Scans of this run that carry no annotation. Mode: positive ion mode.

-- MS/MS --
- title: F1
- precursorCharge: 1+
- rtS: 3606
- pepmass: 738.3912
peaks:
720.8367 ... 18
719.8585 ... 8
695.8262 ... 100
694.7567 ... 10
681.7527 ... 10
663.7341 ... 22
607.5820 ... 8
584.4505 ... 5
368.7221 ... 7
268.3224 ... 26

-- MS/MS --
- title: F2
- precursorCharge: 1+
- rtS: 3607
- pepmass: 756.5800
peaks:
738.8064 ... 42
615.7852 ... 24
393.4360 ... 36
392.4383 ... 46
391.4312 ... 26
366.3696 ... 51
365.3901 ... 100
364.3956 ... 80

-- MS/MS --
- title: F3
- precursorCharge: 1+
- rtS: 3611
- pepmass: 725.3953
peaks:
708.7842 ... 33
707.8523 ... 12
670.7423 ... 10
669.6899 ... 15
608.9492 ... 8
392.4097 ... 7
390.3918 ... 37
388.3974 ... 6
364.3734 ... 100
363.4337 ... 28

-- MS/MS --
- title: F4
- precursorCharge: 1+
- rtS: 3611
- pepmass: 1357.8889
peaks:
1341.3353 ... 27
1117.3131 ... 16
1110.0756 ... 21
1067.4175 ... 35
975.9646 ... 16
790.9550 ... 20
790.0541 ... 100
789.2672 ... 24
747.7328 ... 30
746.9908 ... 24

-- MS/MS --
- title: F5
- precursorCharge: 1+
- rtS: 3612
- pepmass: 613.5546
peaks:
596.8000 ... 79
595.8483 ... 100
558.6018 ... 52
539.8513 ... 11
525.8000 ... 14
511.7902 ... 12
497.7327 ... 12
483.6947 ... 15
469.7013 ... 17
455.6996 ... 9

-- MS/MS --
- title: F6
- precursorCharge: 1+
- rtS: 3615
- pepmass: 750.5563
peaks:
707.4921 ... 12
648.2662 ... 7
607.3925 ... 7
348.0144 ... 7
336.8214 ... 6
197.0252 ... 7
186.0781 ... 20
185.0767 ... 29
184.0732 ... 100
164.0080 ... 16

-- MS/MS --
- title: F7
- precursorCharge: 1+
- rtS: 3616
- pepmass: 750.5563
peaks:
732.9498 ... 31
731.8308 ... 17
715.1516 ... 15
707.7384 ... 100
663.7306 ... 26
626.9094 ... 24
609.8290 ... 37
608.8467 ... 12
390.3742 ... 32
184.1530 ... 33

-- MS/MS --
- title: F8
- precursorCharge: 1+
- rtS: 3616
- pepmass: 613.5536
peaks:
595.8058 ... 62
594.8257 ... 69
557.5887 ... 100
539.8102 ... 11
538.7794 ... 9
524.7327 ... 14
510.7086 ... 10
496.6963 ... 9
482.6557 ... 11
468.7093 ... 13

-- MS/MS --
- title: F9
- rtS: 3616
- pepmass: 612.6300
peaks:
595.7523 ... 8
594.8074 ... 100
552.8397 ... 7
538.7533 ... 14
524.7260 ... 18
510.7424 ... 18
496.7749 ... 13
482.7162 ... 13
468.6885 ... 17
454.7111 ... 14

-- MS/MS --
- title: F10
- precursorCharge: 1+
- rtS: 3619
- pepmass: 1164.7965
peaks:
1147.4720 ... 100
1119.0132 ... 54
1105.1639 ... 51
1090.9834 ... 96
770.6249 ... 50
746.5555 ... 43
734.8356 ... 95
578.6272 ... 61
577.2974 ... 44
355.4283 ... 57

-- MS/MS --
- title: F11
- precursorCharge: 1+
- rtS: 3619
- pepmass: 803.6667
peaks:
785.9067 ... 31
760.7883 ... 25
662.8246 ... 6
184.1939 ... 100

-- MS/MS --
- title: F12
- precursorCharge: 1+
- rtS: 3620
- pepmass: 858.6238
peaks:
840.9609 ... 17
800.9260 ... 11
800.0638 ... 4
717.9581 ... 4
673.8749 ... 100
673.2260 ... 4
603.7982 ... 5
246.1824 ... 49
196.2000 ... 29
184.1807 ... 9

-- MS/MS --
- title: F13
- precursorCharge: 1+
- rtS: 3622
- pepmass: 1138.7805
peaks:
1121.2593 ... 73
1081.7683 ... 60
1081.0024 ... 79
1079.2675 ... 100
1065.2078 ... 70
954.0712 ... 73
920.7743 ... 73
580.4033 ... 77
498.5445 ... 75
332.6689 ... 62

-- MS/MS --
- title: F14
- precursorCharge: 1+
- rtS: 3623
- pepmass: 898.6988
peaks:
881.9564 ... 26
880.9583 ... 56
879.9640 ... 17
866.8832 ... 10
840.8839 ... 100
839.0173 ... 15
787.0404 ... 19
785.8854 ... 10
713.8822 ... 79
603.7801 ... 16

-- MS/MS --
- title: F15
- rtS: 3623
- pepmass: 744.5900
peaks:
726.8938 ... 11
613.9362 ... 5
603.7437 ... 100
504.5465 ... 5
489.2220 ... 4
391.4587 ... 4
365.4334 ... 5
184.1123 ... 52

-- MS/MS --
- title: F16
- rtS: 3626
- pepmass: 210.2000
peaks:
153.1199 ... 19
138.1237 ... 100

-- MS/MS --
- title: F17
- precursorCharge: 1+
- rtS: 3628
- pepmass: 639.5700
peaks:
622.7263 ... 17
621.8176 ... 100
620.9381 ... 17
604.8645 ... 10
603.8845 ... 9
583.5992 ... 54
565.8019 ... 8
527.6705 ... 12
305.3687 ... 52
283.3524 ... 70

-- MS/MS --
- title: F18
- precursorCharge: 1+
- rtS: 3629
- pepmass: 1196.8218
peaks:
1179.2462 ... 100
1066.1288 ... 29
1035.1967 ... 75
959.2292 ... 27
918.2808 ... 27
761.7441 ... 27
710.5863 ... 47
692.9077 ... 84
594.4589 ... 35
276.1626 ... 28

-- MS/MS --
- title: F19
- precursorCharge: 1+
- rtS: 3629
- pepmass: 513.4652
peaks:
496.7011 ... 6
457.5538 ... 5
243.2877 ... 6
219.2163 ... 11
202.0072 ... 6
201.1774 ... 100
173.1615 ... 25
145.0477 ... 5

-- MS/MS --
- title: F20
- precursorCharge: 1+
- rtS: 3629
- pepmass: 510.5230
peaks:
510.5184 ... 100
492.5113 ... 21
452.4440 ... 6
423.4183 ... 4
300.3247 ... 5
266.2838 ... 7
244.2617 ... 5
226.2520 ... 5
155.1174 ... 7
114.0913 ... 11

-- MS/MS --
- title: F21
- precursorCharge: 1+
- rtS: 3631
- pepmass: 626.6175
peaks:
609.7357 ... 11
608.8407 ... 100
592.0085 ... 9
570.6570 ... 75
569.6192 ... 5
568.8546 ... 33
482.7718 ... 8
454.6646 ... 8
442.6992 ... 7
424.6696 ... 5

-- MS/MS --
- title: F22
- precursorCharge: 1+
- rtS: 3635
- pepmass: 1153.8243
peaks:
1138.3633 ... 30
1137.4310 ... 91
1095.1213 ... 48
1074.3625 ... 45
901.7622 ... 26
830.9540 ... 26
669.0008 ... 51
630.8167 ... 24
499.7116 ... 27
498.5512 ... 100

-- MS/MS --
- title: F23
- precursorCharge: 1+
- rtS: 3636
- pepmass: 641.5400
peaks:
624.7442 ... 7
623.8896 ... 100
622.9765 ... 19
605.9015 ... 6
585.7358 ... 4

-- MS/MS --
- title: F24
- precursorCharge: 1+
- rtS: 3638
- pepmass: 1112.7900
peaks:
1112.8015 ... 52
1095.2698 ... 100
1081.2177 ... 43
1053.2765 ... 42
1001.2997 ... 44
873.0973 ... 36
853.7211 ... 41
774.8431 ... 42
698.6342 ... 45
626.9266 ... 33

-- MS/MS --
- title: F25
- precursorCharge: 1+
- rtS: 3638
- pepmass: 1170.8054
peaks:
1153.4094 ... 83
1111.3110 ... 31
1009.1636 ... 100
949.0515 ... 22
917.3009 ... 18
899.1322 ... 25
847.0538 ... 25
828.9242 ... 23
684.8906 ... 58
448.7666 ... 15

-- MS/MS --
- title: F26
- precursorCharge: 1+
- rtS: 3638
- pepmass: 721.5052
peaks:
704.0442 ... 12
702.9064 ... 9
675.8688 ... 4
580.8486 ... 8
579.7318 ... 7
371.1524 ... 32
185.0030 ... 11
184.1223 ... 100

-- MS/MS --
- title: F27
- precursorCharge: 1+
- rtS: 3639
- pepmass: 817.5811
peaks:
373.2408 ... 8
187.0810 ... 5
186.0777 ... 28
185.0769 ... 31
184.0732 ... 100

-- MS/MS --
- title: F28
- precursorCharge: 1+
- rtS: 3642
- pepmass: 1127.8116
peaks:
1110.2970 ... 100
1064.9780 ... 16
1050.1970 ... 17
1007.7223 ... 18
753.0654 ... 16
581.7740 ... 14
567.6194 ... 23
525.6113 ... 19
524.5923 ... 17
522.6425 ... 19

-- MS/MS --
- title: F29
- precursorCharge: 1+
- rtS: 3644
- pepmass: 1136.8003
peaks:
1119.1841 ... 87
972.3317 ... 74
914.9004 ... 46
817.1382 ... 40
650.9054 ... 100
489.9044 ... 70
425.8542 ... 71
424.4363 ... 43
381.8029 ... 40
343.4193 ... 40

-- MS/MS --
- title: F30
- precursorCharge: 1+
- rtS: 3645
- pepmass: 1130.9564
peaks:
1112.5847 ... 10
969.9723 ... 13
969.0973 ... 53
806.9824 ... 29
763.7848 ... 11
762.1698 ... 15
759.1223 ... 15
644.9280 ... 100
626.9152 ... 25
522.4917 ... 16

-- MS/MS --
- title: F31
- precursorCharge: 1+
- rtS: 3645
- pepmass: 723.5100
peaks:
706.6543 ... 37
705.8953 ... 66
705.0941 ... 49
678.7815 ... 100
677.7024 ... 64
667.7346 ... 39
664.7365 ... 39
622.6533 ... 41
599.8375 ... 15
184.1118 ... 43

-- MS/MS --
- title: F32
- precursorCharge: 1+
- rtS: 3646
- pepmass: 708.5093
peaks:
663.4536 ... 66
607.3905 ... 100
551.3280 ... 92
495.2649 ... 42
185.0771 ... 12
184.0731 ... 69

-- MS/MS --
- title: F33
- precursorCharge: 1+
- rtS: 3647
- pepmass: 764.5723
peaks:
746.9011 ... 13
721.8134 ... 11
665.6583 ... 100
664.6864 ... 32
663.6672 ... 34
635.8311 ... 7
623.6236 ... 8
579.7828 ... 20
185.2220 ... 7
184.1729 ... 26

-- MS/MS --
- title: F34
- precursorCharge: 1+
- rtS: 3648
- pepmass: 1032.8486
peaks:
1015.1338 ... 100
1001.1542 ... 19
973.1058 ... 15
951.6349 ... 20
884.1774 ... 18
860.9495 ... 15
792.0961 ... 15
690.8967 ... 14
565.7277 ... 21
429.3647 ... 20

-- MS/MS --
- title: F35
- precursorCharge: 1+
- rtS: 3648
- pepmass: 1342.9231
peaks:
1326.5482 ... 23
1325.7036 ... 49
1324.9381 ... 41
1309.6703 ... 31
1249.9432 ... 55
1230.7021 ... 100
1057.4099 ... 33
1052.1428 ... 41
1040.3987 ... 23
574.8458 ... 24

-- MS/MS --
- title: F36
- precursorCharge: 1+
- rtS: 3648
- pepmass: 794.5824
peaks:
794.5901 ... 12
751.5245 ... 16
735.5253 ... 14
653.5473 ... 90
632.6276 ... 9
631.5662 ... 64
184.0730 ... 100
164.0080 ... 65
146.9824 ... 14
120.9660 ... 29

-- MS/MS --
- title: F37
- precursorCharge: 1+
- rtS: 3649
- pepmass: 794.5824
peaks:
776.9835 ... 13
751.7910 ... 100
735.7452 ... 53
671.1229 ... 6
653.7937 ... 87
639.8434 ... 13
632.9537 ... 8
609.8671 ... 7
404.3713 ... 6
184.1018 ... 6

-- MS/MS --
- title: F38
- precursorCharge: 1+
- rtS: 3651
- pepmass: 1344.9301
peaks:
1310.8185 ... 58
1249.9697 ... 32
1193.9125 ... 30
1150.6287 ... 84
1054.1185 ... 51
1023.5865 ... 60
822.9373 ... 30
761.8859 ... 100
760.7531 ... 29
606.4512 ... 35

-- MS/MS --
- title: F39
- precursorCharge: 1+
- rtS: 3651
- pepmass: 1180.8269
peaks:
1163.0675 ... 37
1131.0914 ... 16
1019.3118 ... 20
1018.0684 ... 31
1016.9102 ... 15
873.9016 ... 24
695.1443 ... 100
677.0927 ... 27
640.9505 ... 18
527.5758 ... 16

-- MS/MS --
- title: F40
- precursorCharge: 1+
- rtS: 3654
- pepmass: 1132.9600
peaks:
971.7139 ... 11
970.7158 ... 100
639.3163 ... 4
551.3113 ... 6
536.2805 ... 4
293.3014 ... 6
292.2995 ... 10
282.2775 ... 6
265.2714 ... 22
264.2681 ... 35

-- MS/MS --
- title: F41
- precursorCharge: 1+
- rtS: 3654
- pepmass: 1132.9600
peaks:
972.1176 ... 43
971.0353 ... 100
809.1097 ... 19
646.9578 ... 85
645.9953 ... 36
644.8438 ... 22
628.9605 ... 52
627.8788 ... 37
626.9720 ... 33
264.3152 ... 18

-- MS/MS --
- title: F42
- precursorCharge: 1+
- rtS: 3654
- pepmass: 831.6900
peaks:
814.0254 ... 19
669.8771 ... 22
646.9092 ... 7
184.9247 ... 7
184.1195 ... 100

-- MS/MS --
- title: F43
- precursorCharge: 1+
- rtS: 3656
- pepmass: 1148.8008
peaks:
1089.4258 ... 59
987.1146 ... 100
984.4852 ... 49
969.1902 ... 52
951.0691 ... 62
867.0996 ... 86
863.9939 ... 64
645.0709 ... 50
550.5649 ... 49
545.4808 ... 83

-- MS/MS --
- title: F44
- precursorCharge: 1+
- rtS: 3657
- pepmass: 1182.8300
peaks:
1165.1600 ... 68
1135.5233 ... 100
1123.4058 ... 47
1105.0538 ... 57
1021.2606 ... 54
832.9443 ... 55
769.1923 ... 46
695.9564 ... 56
582.6104 ... 57
580.2550 ... 58

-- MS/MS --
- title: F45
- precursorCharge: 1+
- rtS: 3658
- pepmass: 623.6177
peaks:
605.6494 ... 94
567.3217 ... 77
511.2609 ... 100
495.2397 ... 54
301.2913 ... 49
300.2896 ... 62
283.2817 ... 45
282.2773 ... 80
265.2711 ... 58
264.2682 ... 68

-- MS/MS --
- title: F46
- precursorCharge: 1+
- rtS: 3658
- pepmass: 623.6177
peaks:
606.7449 ... 14
605.8052 ... 51
604.8060 ... 31
567.5460 ... 30
565.7611 ... 100

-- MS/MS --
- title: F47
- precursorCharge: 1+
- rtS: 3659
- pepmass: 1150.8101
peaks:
1133.0745 ... 100
1031.4122 ... 25
989.1216 ... 38
816.7644 ... 38
683.8751 ... 36
566.5034 ... 23
538.5197 ... 27
522.5374 ... 34
510.4077 ... 26
261.2088 ... 23

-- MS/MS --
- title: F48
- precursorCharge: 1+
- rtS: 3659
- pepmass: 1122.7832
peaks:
1105.1948 ... 34
1072.3650 ... 57
960.1844 ... 38
852.7437 ... 37
798.9639 ... 53
797.1492 ... 55
588.4304 ... 34
536.6864 ... 100
520.5671 ... 38
510.4740 ... 67

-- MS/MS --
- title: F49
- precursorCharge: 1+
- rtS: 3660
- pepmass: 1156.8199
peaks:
1139.1740 ... 77
1096.4105 ... 24
995.1656 ... 100
994.5447 ... 31
907.3279 ... 23
832.9960 ... 25
670.9358 ... 39
669.9421 ... 35
651.9117 ... 23
554.6859 ... 28

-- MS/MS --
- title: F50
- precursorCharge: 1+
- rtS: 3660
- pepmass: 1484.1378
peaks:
981.0900 ... 22
977.0273 ... 18
754.7622 ... 100
730.8527 ... 60
613.7220 ... 14
589.8407 ... 7
392.4057 ... 30
367.4259 ... 8
364.4316 ... 15
363.3763 ... 11

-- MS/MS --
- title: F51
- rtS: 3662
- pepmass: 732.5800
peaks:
369.3268 ... 20
368.3241 ... 34
367.3207 ... 19
365.2644 ... 5
364.2608 ... 4
340.2928 ... 8
339.2896 ... 5
184.0732 ... 100

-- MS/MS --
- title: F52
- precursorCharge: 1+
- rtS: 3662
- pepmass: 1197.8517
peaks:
1181.3030 ... 100
1177.0079 ... 65
1123.9540 ... 36
1039.2831 ... 35
1036.6884 ... 85
945.9642 ... 87
830.0579 ... 34
762.9174 ... 47
614.4889 ... 51
572.5947 ... 45

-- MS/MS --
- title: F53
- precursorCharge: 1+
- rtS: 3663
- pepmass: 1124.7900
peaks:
1107.1515 ... 77
1090.2465 ... 20
1065.3317 ... 23
1058.8149 ... 24
1013.2788 ... 19
922.2554 ... 19
559.6698 ... 18
538.5518 ... 20
522.5216 ... 100
521.7393 ... 18

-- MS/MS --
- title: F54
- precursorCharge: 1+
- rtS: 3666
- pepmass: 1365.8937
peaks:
1352.9641 ... 42
1347.9335 ... 62
1331.2355 ... 48
1322.8815 ... 49
1304.2322 ... 39
1274.4255 ... 100
1042.1998 ... 61
999.2283 ... 86
659.0365 ... 36
539.6511 ... 47

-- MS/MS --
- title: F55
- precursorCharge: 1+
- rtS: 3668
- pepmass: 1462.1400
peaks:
983.2439 ... 22
982.3485 ... 12
953.8921 ... 14
732.7637 ... 59
731.7770 ... 100
730.7585 ... 54
590.7657 ... 21
393.4544 ... 17
367.4182 ... 16
364.4095 ... 13

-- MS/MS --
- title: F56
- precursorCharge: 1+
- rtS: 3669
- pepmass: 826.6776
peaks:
808.9966 ... 22
768.8065 ... 4
767.8245 ... 16
685.8252 ... 100
684.8230 ... 12
683.8246 ... 8
185.0820 ... 8
184.1254 ... 57

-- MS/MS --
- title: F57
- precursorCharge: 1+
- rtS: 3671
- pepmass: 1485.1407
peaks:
1007.1444 ... 19
979.3158 ... 20
756.8372 ... 100
755.8919 ... 32
754.7850 ... 22
731.9436 ... 20
730.8080 ... 63
615.8472 ... 20
589.8840 ... 13
392.4722 ... 27

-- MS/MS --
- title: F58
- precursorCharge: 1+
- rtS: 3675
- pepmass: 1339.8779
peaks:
1337.5023 ... 31
1322.5408 ... 67
1295.4983 ... 37
1281.4767 ... 42
1153.1626 ... 41
1119.6543 ... 36
1084.1000 ... 35
772.8116 ... 100
630.3116 ... 34
393.4372 ... 34

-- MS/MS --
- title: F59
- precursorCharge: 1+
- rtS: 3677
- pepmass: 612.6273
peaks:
594.8700 ... 100
566.8735 ... 10
552.8051 ... 8
538.7676 ... 7
510.7477 ... 8
496.7867 ... 9
482.7155 ... 9
454.6703 ... 19
440.7364 ... 8
426.6970 ... 9

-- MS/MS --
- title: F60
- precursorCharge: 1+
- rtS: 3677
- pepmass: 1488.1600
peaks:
1009.2212 ... 24
981.0895 ... 24
758.8340 ... 69
757.8531 ... 100
756.8770 ... 58
732.8070 ... 19
731.8759 ... 46
730.8988 ... 47
391.3982 ... 22
390.4805 ... 20

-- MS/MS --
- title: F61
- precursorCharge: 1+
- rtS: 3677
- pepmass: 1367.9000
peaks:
1318.9231 ... 39
1292.9293 ... 87
1284.3452 ... 41
1164.4198 ... 48
799.9485 ... 66
774.9270 ... 100
774.1305 ... 56
773.0059 ... 94
661.9627 ... 36
594.9532 ... 71

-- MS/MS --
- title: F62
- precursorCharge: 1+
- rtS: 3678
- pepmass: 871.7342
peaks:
854.0162 ... 10
812.0435 ... 6
687.8916 ... 6
686.8517 ... 100
685.8600 ... 10

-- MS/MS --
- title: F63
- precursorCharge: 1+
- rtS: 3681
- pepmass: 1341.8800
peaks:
1324.2466 ... 48
1295.8464 ... 53
1081.9775 ... 29
1056.0155 ... 28
1051.3292 ... 35
775.9739 ... 41
774.9781 ... 40
772.8848 ... 82
748.9666 ... 100
747.1100 ... 50

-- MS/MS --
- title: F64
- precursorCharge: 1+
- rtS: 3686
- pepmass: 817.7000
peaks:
187.0810 ... 5
186.0775 ... 25
185.0768 ... 27
184.0732 ... 100

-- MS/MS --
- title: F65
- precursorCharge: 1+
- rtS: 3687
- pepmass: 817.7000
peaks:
799.9448 ... 57
719.8743 ... 4
632.8433 ... 38
632.0010 ... 5
187.1902 ... 12
186.1844 ... 38
185.0690 ... 44
184.1421 ... 100

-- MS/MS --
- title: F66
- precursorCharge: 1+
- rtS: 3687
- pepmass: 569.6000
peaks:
569.6059 ... 44
550.5920 ... 5
312.3262 ... 6
301.3295 ... 17
300.3260 ... 100
296.3313 ... 8
97.1013 ... 6

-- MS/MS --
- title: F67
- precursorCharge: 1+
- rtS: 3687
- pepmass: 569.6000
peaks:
551.8266 ... 52
550.8616 ... 100
513.4734 ... 31
302.1423 ... 31

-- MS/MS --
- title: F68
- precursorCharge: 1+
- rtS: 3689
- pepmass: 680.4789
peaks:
663.8074 ... 26
662.9268 ... 100
661.8724 ... 25
645.8817 ... 15
636.0382 ... 7
624.7610 ... 15
622.9180 ... 18
620.9105 ... 10
619.9052 ... 14
617.7378 ... 12

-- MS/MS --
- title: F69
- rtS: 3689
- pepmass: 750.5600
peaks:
750.5643 ... 7
626.5856 ... 14
186.0775 ... 11
185.0769 ... 24
184.0731 ... 100

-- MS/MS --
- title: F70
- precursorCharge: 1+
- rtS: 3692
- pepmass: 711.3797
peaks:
694.5112 ... 100
693.8882 ... 73
692.9233 ... 59
665.8239 ... 14
655.7217 ... 16
654.8528 ... 11
612.7020 ... 15
590.7411 ... 15
586.8003 ... 16
340.1096 ... 49

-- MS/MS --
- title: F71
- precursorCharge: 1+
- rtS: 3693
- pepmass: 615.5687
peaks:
597.7768 ... 100
596.8472 ... 50
579.7434 ... 10
559.6270 ... 8
557.7296 ... 8
470.6606 ... 5
469.6782 ... 4
333.3955 ... 8

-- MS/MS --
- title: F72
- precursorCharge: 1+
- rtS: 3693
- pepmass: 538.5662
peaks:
521.7646 ... 29
520.9589 ... 100
519.6249 ... 4
508.6737 ... 5
505.0701 ... 13
503.6972 ... 54
480.7330 ... 5
283.2654 ... 4
267.3340 ... 51

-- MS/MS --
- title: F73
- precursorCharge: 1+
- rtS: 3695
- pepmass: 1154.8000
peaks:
1137.0951 ... 57
1127.6746 ... 68
1029.2535 ... 30
1024.9674 ... 52
1006.0505 ... 33
993.2031 ... 100
967.3191 ... 35
866.9077 ... 37
732.6595 ... 36
599.0779 ... 34

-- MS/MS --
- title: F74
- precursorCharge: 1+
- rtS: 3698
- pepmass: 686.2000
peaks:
431.0871 ... 44
361.0262 ... 99
360.0291 ... 65
359.0288 ... 100
357.0676 ... 52
355.0701 ... 51
341.0179 ... 38
225.0431 ... 43
221.0842 ... 47
149.0450 ... 53

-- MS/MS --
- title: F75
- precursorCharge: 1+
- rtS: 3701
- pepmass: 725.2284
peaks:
707.8724 ... 89
707.0792 ... 93
682.8496 ... 22
681.7393 ... 75
669.7031 ... 100
668.7552 ... 23
666.8910 ... 30
577.7753 ... 21
390.4404 ... 27
361.3914 ... 23

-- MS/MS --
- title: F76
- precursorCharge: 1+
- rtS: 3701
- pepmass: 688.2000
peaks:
431.0863 ... 31
363.0235 ... 39
362.0257 ... 43
361.0261 ... 100
360.0289 ... 34
359.0317 ... 35
357.0678 ... 53
343.0153 ... 41
221.0840 ... 26
149.0448 ... 33

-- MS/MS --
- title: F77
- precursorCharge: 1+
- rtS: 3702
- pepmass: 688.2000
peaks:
433.2109 ... 73
432.2140 ... 62
431.2314 ... 100
430.2546 ... 32
429.2128 ... 17
359.2087 ... 8
358.2045 ... 8
357.1928 ... 17
343.1569 ... 13
342.1365 ... 7

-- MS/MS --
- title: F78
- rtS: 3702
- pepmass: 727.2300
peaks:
709.9103 ... 32
708.9777 ... 22
670.8840 ... 17
628.7838 ... 22
627.8087 ... 41
596.9003 ... 19
475.4798 ... 11
388.4153 ... 24
365.4525 ... 18
364.4445 ... 100

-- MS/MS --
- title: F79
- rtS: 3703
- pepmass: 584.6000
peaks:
566.8403 ... 100
565.9400 ... 5

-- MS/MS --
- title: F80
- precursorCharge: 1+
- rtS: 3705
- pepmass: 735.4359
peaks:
718.6982 ... 91
718.0527 ... 58
716.8224 ... 26
690.7788 ... 35
689.7667 ... 47
637.8772 ... 24
594.8004 ... 27
593.8192 ... 100
322.1821 ... 44
184.1635 ... 100

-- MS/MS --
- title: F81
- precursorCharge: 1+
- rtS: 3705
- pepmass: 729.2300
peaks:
711.8506 ... 15
710.7504 ... 18
612.9376 ... 5
597.8890 ... 4
392.3941 ... 7
391.4088 ... 22
390.4101 ... 100
365.4067 ... 11
364.4102 ... 19
339.3865 ... 19

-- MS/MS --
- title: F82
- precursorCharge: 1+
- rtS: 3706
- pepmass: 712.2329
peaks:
295.3186 ... 17
294.3154 ... 100
266.2840 ... 22

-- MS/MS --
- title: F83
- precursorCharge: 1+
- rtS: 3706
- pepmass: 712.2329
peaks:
695.9669 ... 91
694.9745 ... 100
677.9539 ... 46
676.9193 ... 76
667.7765 ... 65
657.7635 ... 27
656.8046 ... 41
537.6685 ... 34
439.5074 ... 42
429.2592 ... 23

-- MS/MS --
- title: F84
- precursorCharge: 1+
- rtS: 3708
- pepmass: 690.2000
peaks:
634.6285 ... 78
633.6100 ... 100
435.1815 ... 35
434.2133 ... 45
433.2207 ... 84
432.2369 ... 53
431.2112 ... 40
359.1685 ... 12
357.1675 ... 12
345.1961 ... 12

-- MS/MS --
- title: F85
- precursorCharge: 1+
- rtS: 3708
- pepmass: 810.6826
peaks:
751.5822 ... 38
627.5886 ... 100
626.5825 ... 12
605.5464 ... 8
264.2685 ... 11
207.9976 ... 9
184.0732 ... 73
146.9816 ... 39

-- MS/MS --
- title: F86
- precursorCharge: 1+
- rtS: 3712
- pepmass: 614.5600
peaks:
597.7645 ... 30
596.8575 ... 62
595.8951 ... 100
579.8846 ... 28
483.7473 ... 7
469.7133 ... 17
441.6991 ... 8
426.6736 ... 13
381.6644 ... 25
325.6665 ... 11

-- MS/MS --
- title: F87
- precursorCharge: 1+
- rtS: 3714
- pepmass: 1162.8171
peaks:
1102.3201 ... 10
1001.1202 ... 100
821.0286 ... 14
802.9652 ... 10
676.8995 ... 86
675.8726 ... 40
674.9001 ... 13
658.8793 ... 41
657.8536 ... 27
656.8199 ... 54

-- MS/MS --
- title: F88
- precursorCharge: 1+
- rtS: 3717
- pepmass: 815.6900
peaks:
797.9474 ... 27
630.8733 ... 8
186.1035 ... 8
185.0920 ... 30
184.1088 ... 100

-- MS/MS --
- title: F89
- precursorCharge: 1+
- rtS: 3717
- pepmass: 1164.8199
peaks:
1147.6178 ... 53
1146.8342 ... 83
1103.8394 ... 98
1083.5541 ... 100
1051.9767 ... 75
1017.2660 ... 53
1003.0018 ... 93
833.0266 ... 58
561.6375 ... 51
560.5834 ... 57

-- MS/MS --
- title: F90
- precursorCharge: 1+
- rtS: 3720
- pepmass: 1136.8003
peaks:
1119.3635 ... 70
975.1301 ... 77
813.1550 ... 15
650.9744 ... 79
649.9590 ... 76
648.9626 ... 47
632.9391 ... 100
631.9362 ... 49
630.8737 ... 36
532.7664 ... 16

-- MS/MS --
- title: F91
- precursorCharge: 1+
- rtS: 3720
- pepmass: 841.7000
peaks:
824.0376 ... 36
783.8804 ... 4
782.8774 ... 5
656.8511 ... 14
186.1141 ... 6
185.0692 ... 22
184.0901 ... 100

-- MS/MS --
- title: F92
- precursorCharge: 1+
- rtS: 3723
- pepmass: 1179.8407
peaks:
1163.9611 ... 68
1163.1715 ... 80
1149.9730 ... 61
840.1342 ... 70
775.2789 ... 100
713.9218 ... 77
625.8958 ... 91
598.0491 ... 77
580.5826 ... 61
283.2655 ... 67

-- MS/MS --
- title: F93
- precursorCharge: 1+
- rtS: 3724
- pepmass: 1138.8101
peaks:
1121.4080 ... 100
1120.5984 ... 39
1035.0833 ... 38
925.1427 ... 34
721.0084 ... 31
652.2165 ... 35
634.8599 ... 90
633.9997 ... 56
595.1799 ... 30
348.1087 ... 33

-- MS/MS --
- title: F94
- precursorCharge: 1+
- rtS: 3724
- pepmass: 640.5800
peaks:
622.6081 ... 6
412.4147 ... 21
296.3311 ... 9
292.3001 ... 40
284.2948 ... 9
283.2631 ... 5
266.2845 ... 8
264.2688 ... 100
95.0857 ... 5

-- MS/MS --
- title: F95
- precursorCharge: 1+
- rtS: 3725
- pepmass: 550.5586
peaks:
533.7276 ... 100
532.7830 ... 52
531.7772 ... 15
522.8468 ... 5
515.7277 ... 5
514.7346 ... 6
494.7057 ... 18
492.6662 ... 6

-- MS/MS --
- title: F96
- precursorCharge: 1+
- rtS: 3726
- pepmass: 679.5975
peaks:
661.6725 ... 5
623.4105 ... 22
622.4111 ... 5
619.6476 ... 7
567.3498 ... 100
566.3460 ... 40
511.2864 ... 15
510.2857 ... 12
440.2065 ... 8
184.0732 ... 12

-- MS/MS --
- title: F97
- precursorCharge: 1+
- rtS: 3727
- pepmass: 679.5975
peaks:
662.8234 ... 7
661.8856 ... 24
661.0590 ... 9
624.2846 ... 5
623.6399 ... 100
622.7213 ... 23
619.8780 ... 10
567.5566 ... 9

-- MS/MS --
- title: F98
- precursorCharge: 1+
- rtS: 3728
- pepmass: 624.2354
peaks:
369.1217 ... 16
355.0699 ... 9
299.0616 ... 38
295.1029 ... 43
281.0511 ... 22
239.0946 ... 62
225.0428 ... 83
221.0841 ... 100
167.0554 ... 18
149.0448 ... 46

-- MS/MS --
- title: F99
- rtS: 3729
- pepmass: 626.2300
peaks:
371.1192 ... 33
297.1005 ... 47
295.1027 ... 51
239.0947 ... 58
227.0389 ... 28
225.0427 ... 61
223.0804 ... 36
222.0839 ... 27
221.0839 ... 100
149.0447 ... 49

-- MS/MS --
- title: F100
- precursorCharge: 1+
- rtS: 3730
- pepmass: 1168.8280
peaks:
1168.8326 ... 83
1151.2812 ... 57
1109.3420 ... 18
1088.8381 ... 30
1088.0988 ... 100
1007.1465 ... 68
926.2112 ... 25
845.0134 ... 54
682.9114 ... 66
568.5469 ... 17

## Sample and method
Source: Homo sapiens
Acquired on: LTQ Orbitrap Velos
Material: primary human airway epithelial cells
Time: 12 h
Treatment: mock infection
Method: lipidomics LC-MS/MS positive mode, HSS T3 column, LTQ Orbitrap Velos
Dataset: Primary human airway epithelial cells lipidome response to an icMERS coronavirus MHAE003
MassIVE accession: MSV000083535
